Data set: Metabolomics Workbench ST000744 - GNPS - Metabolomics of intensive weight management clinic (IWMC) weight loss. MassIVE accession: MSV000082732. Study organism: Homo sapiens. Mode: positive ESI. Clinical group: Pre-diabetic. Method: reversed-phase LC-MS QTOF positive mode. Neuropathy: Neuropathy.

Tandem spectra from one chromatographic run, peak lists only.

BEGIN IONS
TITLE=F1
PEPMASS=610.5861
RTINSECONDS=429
610.5895 999
575.4905 745
339.2816 187
593.5103 160
59.0622 158
593.4869 130
338.2741 123
312.2602 114
313.2675 105
534.5212 89
END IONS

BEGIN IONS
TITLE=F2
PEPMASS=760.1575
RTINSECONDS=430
184.0727 999
185.0758 154
742.6281 59
125.0000 37
758.2067 24
END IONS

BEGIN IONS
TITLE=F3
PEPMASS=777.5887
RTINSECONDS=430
386.2761 999
385.2734 783
636.5394 577
392.2922 525
393.2948 396
759.5545 100
509.2913 83
184.0737 53
508.2824 49
308.3023 40
END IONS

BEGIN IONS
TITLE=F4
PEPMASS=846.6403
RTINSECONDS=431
846.6411 999
788.6166 756
184.0727 184
END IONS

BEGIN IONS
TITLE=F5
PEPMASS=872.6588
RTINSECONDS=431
872.6541 999
814.6215 124
184.0733 116
813.6164 15
789.6208 9
785.6533 8
END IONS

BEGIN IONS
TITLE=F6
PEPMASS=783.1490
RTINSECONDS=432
184.0729 999
642.5547 934
641.5471 217
355.3165 108
185.0755 98
356.3249 87
724.5537 68
723.5365 51
599.5566 48
724.4863 37
END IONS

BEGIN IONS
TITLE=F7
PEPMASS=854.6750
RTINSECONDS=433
796.6224 999
854.6762 263
184.0734 103
END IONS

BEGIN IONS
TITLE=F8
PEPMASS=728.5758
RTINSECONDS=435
337.2741 999
392.2927 544
587.5401 359
339.2894 103
460.2791 76
390.2765 56
710.5507 46
307.3000 40
294.3144 40
END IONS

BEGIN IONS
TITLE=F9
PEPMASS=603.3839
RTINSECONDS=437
279.1041 999
370.3576 767
59.0599 306
END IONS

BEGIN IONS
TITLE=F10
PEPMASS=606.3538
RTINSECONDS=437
279.1151 999
336.1812 877
280.1182 844
335.1774 558
272.2092 404
223.0517 391
550.2558 341
271.2055 317
224.0555 211
494.1931 209
END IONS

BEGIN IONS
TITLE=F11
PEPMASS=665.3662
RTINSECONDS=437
623.3277 999
605.3197 520
567.2652 469
648.5594 181
215.1432 155
511.2093 108
279.1143 86
335.1782 81
549.2523 66
159.0800 59
END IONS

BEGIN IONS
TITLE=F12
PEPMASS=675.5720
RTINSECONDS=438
184.0751 999
59.0628 626
616.1627 223
658.5345 184
468.3769 117
468.3952 117
616.2047 89
125.0022 80
360.3569 68
END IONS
